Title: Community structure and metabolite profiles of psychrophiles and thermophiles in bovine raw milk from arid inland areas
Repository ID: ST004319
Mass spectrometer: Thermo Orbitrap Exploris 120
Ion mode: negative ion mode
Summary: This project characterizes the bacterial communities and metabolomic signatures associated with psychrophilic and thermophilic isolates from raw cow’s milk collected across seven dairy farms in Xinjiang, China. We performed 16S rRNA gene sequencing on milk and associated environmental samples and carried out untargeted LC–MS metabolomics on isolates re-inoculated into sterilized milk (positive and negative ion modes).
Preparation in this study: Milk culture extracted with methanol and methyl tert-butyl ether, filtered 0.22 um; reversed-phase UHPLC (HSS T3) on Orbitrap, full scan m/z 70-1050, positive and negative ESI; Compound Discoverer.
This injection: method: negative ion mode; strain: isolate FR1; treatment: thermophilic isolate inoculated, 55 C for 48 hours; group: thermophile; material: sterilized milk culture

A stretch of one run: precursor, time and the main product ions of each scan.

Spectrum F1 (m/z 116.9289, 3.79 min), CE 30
116.9290:999 73.0300:46 99.9267:29 63.0681:11

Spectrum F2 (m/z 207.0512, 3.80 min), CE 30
143.0509:999

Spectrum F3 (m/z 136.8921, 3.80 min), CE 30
136.8923:999 93.0354:81

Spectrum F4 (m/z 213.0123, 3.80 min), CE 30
213.0127:999 181.0322:154 125.6222:99 125.2434:88 50.3092:81 61.7694:80 191.1891:75 60.2557:75

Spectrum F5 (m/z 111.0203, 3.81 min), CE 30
111.0202:999 41.9987:377 56.2972:135

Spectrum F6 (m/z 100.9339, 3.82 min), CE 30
100.9340:999 73.0298:623 59.0140:228 57.0347:203 55.0190:26

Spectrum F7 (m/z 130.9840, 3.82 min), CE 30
102.9894:999 59.8444:633 129.3900:608 41.2692:552 105.3077:512 70.7536:505 98.7110:505 120.9234:490

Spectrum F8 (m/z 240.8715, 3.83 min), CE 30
240.8705:999 104.0541:174 52.0247:173 67.9397:164

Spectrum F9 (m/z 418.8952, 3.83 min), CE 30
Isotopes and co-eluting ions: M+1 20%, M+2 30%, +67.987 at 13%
174.9566:999 71.0780:512 343.4769:435 203.2123:413

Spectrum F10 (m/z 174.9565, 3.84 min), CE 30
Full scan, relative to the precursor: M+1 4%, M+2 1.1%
146.9617:999 44.9984:210 118.9666:94 174.9565:76 130.0597:32 112.0490:27 130.0230:13 111.0452:11

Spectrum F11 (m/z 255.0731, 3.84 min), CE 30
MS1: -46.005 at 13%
67.9254:999 50.9226:993 53.5203:911 181.5271:909

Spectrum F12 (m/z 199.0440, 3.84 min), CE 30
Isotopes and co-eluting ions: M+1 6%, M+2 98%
199.0439:999 49.9767:57 190.6793:56 105.7014:56 189.7661:52 130.3805:52 55.3042:50 55.2825:48

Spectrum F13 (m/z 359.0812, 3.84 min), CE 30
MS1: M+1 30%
186.9349:999 116.9294:624 359.0831:608 142.9444:601 100.9342:535

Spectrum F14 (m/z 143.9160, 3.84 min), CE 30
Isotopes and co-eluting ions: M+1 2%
99.9261:999 143.9161:289 100.9261:26 100.9339:19 92.9959:10

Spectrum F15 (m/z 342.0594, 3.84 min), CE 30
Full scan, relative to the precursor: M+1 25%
342.0623:999 134.5488:425 70.1426:409 93.7038:389 103.2763:371 219.4320:370 97.5684:347 285.1976:344 79.3633:323 77.9308:321

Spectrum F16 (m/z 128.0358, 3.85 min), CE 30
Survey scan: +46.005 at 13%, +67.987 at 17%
128.0359:999 90.4662:226

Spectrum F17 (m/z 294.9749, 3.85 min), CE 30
294.9758:999 276.8237:759 89.0962:206

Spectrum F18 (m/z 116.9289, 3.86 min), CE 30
116.9290:999 99.9262:24 73.0298:11

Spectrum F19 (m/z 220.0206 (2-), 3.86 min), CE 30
220.0205:999 183.1346:96 119.1776:95 132.4842:95 142.1619:86 68.3672:86 149.0882:85 85.2348:84 64.6061:80

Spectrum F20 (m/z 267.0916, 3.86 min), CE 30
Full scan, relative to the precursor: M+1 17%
96.9607:999 117.2301:276 243.0003:245 114.6421:234 64.3610:232 144.0530:221

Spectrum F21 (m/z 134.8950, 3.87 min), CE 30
134.8952:999 134.0476:70 134.8680:39 135.0316:30 135.0461:20 134.0256:7 135.0206:6

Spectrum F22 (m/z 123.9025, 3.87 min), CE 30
123.9027:999 94.0300:159 119.9570:121 86.9590:112

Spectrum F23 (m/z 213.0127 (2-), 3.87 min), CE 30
213.0125:999 181.0316:124 61.2417:111 88.0486:107 80.3259:101 91.8099:100 151.4366:94 53.2529:90 80.4930:87

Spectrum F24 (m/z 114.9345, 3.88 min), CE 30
114.9346:999 45.3732:68

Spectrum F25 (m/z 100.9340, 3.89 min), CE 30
100.9339:999 73.0298:530 57.0350:157 59.0142:145 69.9044:79

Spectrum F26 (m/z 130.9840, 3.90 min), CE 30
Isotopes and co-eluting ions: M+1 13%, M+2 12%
102.9893:999 68.9982:601 61.0131:409 85.9332:379

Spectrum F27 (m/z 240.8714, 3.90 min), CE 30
240.8722:999 60.4324:237 233.1554:225 54.1438:219 86.3074:211 124.6136:206 109.1087:204 52.6993:199

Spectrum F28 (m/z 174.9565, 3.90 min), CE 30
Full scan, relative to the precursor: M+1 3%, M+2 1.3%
146.9617:999 44.9984:215 174.9563:87 118.9667:80 130.0599:40 112.0490:33 130.0232:13 85.0297:12 111.0456:12 59.0140:11 86.0330:11

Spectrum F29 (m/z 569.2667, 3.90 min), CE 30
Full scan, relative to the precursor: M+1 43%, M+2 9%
116.9289:999 117.9291:39 91.6069:25 222.8628:23 61.8765:21 85.2343:20

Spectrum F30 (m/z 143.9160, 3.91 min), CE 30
99.9262:999 143.9162:308 100.9264:34 100.0768:12 100.9338:11

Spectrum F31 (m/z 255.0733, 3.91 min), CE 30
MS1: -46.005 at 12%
132.0932:999 171.0795:940 204.1295:926 108.1054:883

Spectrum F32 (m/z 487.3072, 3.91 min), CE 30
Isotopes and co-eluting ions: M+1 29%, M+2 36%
250.7340:999 64.5035:996 92.4096:992 75.4300:927 138.0519:913 192.4810:864 69.1617:804

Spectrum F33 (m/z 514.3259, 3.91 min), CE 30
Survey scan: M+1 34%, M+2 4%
61.9886:999 451.3339:32 452.3367:23

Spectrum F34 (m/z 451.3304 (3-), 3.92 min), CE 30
451.3300:999 433.3192:59 225.1618:43 931.7031:18 324.2761:16 493.1361:15 224.8116:14

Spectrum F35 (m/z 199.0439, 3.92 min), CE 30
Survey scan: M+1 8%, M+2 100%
199.0440:999 150.9742:61 183.8238:57

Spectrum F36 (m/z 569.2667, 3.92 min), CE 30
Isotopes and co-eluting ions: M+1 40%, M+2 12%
116.9289:999 117.9290:469 118.9263:149 111.0216:27

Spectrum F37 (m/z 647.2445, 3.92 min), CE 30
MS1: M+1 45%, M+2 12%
194.9065:999 96.8178:57 195.9069:53 69.2198:52 152.8308:49

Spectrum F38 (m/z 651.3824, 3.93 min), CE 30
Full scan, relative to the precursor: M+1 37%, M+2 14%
199.0440:999 200.0480:31 223.8113:28 361.1072:28

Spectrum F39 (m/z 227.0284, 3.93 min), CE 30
227.0282:999 195.0481:78 85.2222:54 78.3470:45

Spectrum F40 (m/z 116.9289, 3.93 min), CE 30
116.9290:999 99.9260:27 73.0298:16
